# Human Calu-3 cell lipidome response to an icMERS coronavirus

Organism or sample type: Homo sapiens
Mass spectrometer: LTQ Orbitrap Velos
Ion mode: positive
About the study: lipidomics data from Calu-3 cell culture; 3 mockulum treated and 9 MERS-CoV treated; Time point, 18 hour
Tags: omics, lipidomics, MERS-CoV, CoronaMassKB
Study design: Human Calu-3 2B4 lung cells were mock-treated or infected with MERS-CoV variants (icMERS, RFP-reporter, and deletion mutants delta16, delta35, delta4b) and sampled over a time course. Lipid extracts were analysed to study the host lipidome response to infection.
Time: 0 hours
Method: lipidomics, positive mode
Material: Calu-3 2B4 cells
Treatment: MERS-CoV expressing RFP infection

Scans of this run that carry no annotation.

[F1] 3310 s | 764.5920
strong (>30%): 183.9894 184.9983 185.9836
medium (5-30%): 186.9769 705.5516
weak (<5%): 187.9898 498.4590 499.4398 581.6714 623.6449 721.6789

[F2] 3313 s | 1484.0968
strong (>30%): 718.8019 742.6686 744.6239 768.6435
medium (5-30%): 692.6492 717.6566 723.7297 725.5800 726.4373 731.7880 743.6176 756.7178 758.9833 782.5768 794.7605 901.7279 1411.3279 1427.0018

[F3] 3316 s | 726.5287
strong (>30%): 362.2971 364.2988 365.2729 366.2457
medium (5-30%): 361.3056 363.2920 601.5637 707.5897 708.6022
weak (<5%): 266.2849 269.2358 331.3591 599.6867 600.5547 602.5776 667.5507

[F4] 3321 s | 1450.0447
strong (>30%): 724.5824 725.5714 726.5524
medium (5-30%): 361.2556 364.2307 365.2408 583.5757 584.5466 760.7179 946.7804 947.7806 948.8691
weak (<5%): 362.3144 484.4093 585.6337 706.6904 707.6855 723.6752

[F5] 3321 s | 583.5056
strong (>30%): 279.2127 565.5291
medium (5-30%): 201.1215 203.0664 261.2627 267.1743 269.1799 277.2985 285.1277 287.2110 491.5744 509.5413 547.5696
weak (<5%): 135.0314 149.0081 271.2034 297.1909 425.4425

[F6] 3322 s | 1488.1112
strong (>30%): 669.7065 728.6208 744.7123 782.6658
medium (5-30%): 692.5760 693.9319 718.8422 743.5730 758.7987 760.6094 763.4386 769.0321 885.4680 926.3081 927.8553 1204.9463 1299.8590 1429.1139

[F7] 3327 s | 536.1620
strong (>30%): 149.0448 281.0509 299.0613 415.0366
medium (5-30%): 147.0656 221.0843 223.0636 326.9655 341.0176 344.9760 359.0284
weak (<5%): 167.0553 207.0321 225.0426 239.0949 297.0824 355.0694 503.1072

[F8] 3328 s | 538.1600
strong (>30%): 147.0655 149.0446 281.0508 282.0511 283.0478 299.0609 301.0586 417.0340
medium (5-30%): 151.0413 221.0841 223.0658 300.0619 328.9628 343.0148 346.9738 361.0252 415.0362 416.0367

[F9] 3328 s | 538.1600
strong (>30%): 505.1449 521.1696
medium (5-30%): 281.0577 282.0351 283.0269 504.3935 520.4344
weak (<5%): 299.0437 300.0458 301.0305 519.6646

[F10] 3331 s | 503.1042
strong (>30%): 147.0656 149.0448 281.0510 299.0614 326.9654 344.9760 415.0365
medium (5-30%): 167.0554 221.0843 239.0951 341.0175 359.0283
weak (<5%): 207.0323 225.0425 324.9866 399.0051

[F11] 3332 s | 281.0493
strong (>30%): 281.0479
medium (5-30%): 263.2578 264.2279 265.1161 267.0750
weak (<5%): 149.1041 150.9881 161.1002 205.1628 208.9577 210.1843 221.2625 222.0359 238.2846 245.2108 246.1315 255.0560 268.9133

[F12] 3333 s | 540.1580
strong (>30%): 149.0447 283.0477 284.0481 285.0449 301.0583 419.0318
medium (5-30%): 147.0653 149.0621 151.0413 223.0796 281.0505 282.0510 300.0615 302.0590 303.0555 343.0150 417.0339 418.0336

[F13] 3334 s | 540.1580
strong (>30%): 507.1989 523.1993
medium (5-30%): 283.0628 285.0740 522.1679
weak (<5%): 281.1114 282.1030 284.0597 300.1132 301.0950 303.1642 506.3716

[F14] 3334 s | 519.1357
strong (>30%): 149.0446 281.0507 299.0610
medium (5-30%): 147.0654 221.0840 223.0636 225.0429 326.9649 341.0172 344.9759 359.0280 415.0363
weak (<5%): 97.8535 167.0554 207.0314 239.0942 355.0688 465.1023

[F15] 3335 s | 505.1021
strong (>30%): 147.0654 149.0446 281.0505 283.0479 299.0609 301.0587 328.9628 417.0339
medium (5-30%): 151.0414 221.0840 223.0803 282.0511 300.0618 341.0170 343.0148 344.9747 346.9735 361.0257

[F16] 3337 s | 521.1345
strong (>30%): 283.0529 505.1910
medium (5-30%): 281.0528 282.0453 504.3675
weak (<5%): 299.0996 300.1928 301.0548 343.0879 417.1281 502.6674

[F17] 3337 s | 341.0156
strong (>30%): 325.0057
medium (5-30%): 326.0100
weak (<5%): 281.3297 285.2451 313.2711 326.8768

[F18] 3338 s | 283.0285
strong (>30%): 247.2280 265.2904 266.3041 283.0301
medium (5-30%): 137.0792 149.1438 151.1388 154.1207 184.1880 248.2692 267.1396 268.1355 269.0384
weak (<5%): 139.0661 156.1212 198.2380 240.2308 250.0197

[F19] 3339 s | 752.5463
strong (>30%): 364.3014 365.2832 366.2805 388.3200 389.3247 390.3052 391.2993 734.6319
medium (5-30%): 361.3110 362.3022 363.3431 387.3390 392.3126
weak (<5%): 266.2971 267.2716 611.6169 693.5436 733.6725

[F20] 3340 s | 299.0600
strong (>30%): 281.2790 283.0432
medium (5-30%): 137.0535 169.1088 171.1655 211.1912 255.0304 280.2711
weak (<5%): 201.0524

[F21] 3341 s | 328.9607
strong (>30%): 328.9631
weak (<5%): 312.9386 313.9389

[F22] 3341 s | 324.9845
strong (>30%): 324.9864
weak (<5%): 309.9617

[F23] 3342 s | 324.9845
strong (>30%): 265.1720 283.1964 307.3389
medium (5-30%): 115.1137 122.9292 148.9962 151.0425 179.2162 193.1757 195.1116 209.2071 239.2796 266.0272 295.2751 306.3750
weak (<5%): 69.0145 237.2106

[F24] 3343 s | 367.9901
strong (>30%): 327.0295 345.1654 349.3978
medium (5-30%): 123.0587 144.1779 155.2025 159.1335 165.2094 169.1515 171.1662 196.1991 247.3044 257.2592 269.1919 280.0348 296.2381 304.2831 307.2222

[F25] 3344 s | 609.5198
strong (>30%): 279.2003 591.5478
medium (5-30%): 261.1663 269.1399 277.2023 285.1600 287.2055 305.2128 311.2143 517.4696 535.5286
weak (<5%): 199.1498 201.1832 203.1175 213.1288 227.0744 355.1169 573.6375

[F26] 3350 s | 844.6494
strong (>30%): 184.0730
medium (5-30%): 146.9816 661.5464 785.5339
weak (<5%): 264.1731 281.9115 299.0495 506.9543 741.5291 747.9180 795.5562

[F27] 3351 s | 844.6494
strong (>30%): 785.6298 786.6620
medium (5-30%): 184.0538 659.7547 784.5931
weak (<5%): 631.7798 645.6682 661.7485 703.4692 826.6541 827.7151

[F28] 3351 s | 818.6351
strong (>30%): 183.9589 504.3516 633.6594 677.6214 759.5572 760.6190
medium (5-30%): 505.3823 506.4462 552.3494 632.7190 676.8751 720.5276 758.5519 800.6862 818.6420
weak (<5%): 605.6569 631.6808 635.6489

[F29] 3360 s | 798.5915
strong (>30%): 183.9674 755.5266
medium (5-30%): 412.2628 657.5634 675.5750 739.5210
weak (<5%): 184.9454 409.3369 489.2609 507.2733 613.6282 617.7202 635.5801 738.5923 756.3502 780.6714 798.5905

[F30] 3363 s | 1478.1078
strong (>30%): 692.7093 718.7578 760.6653 786.7371
medium (5-30%): 691.7416 706.6837 717.7581 732.7937 734.6436 744.7191 745.7230 748.6630 774.6494 800.6986 943.7101 969.8274
weak (<5%): 761.7888 1419.3837
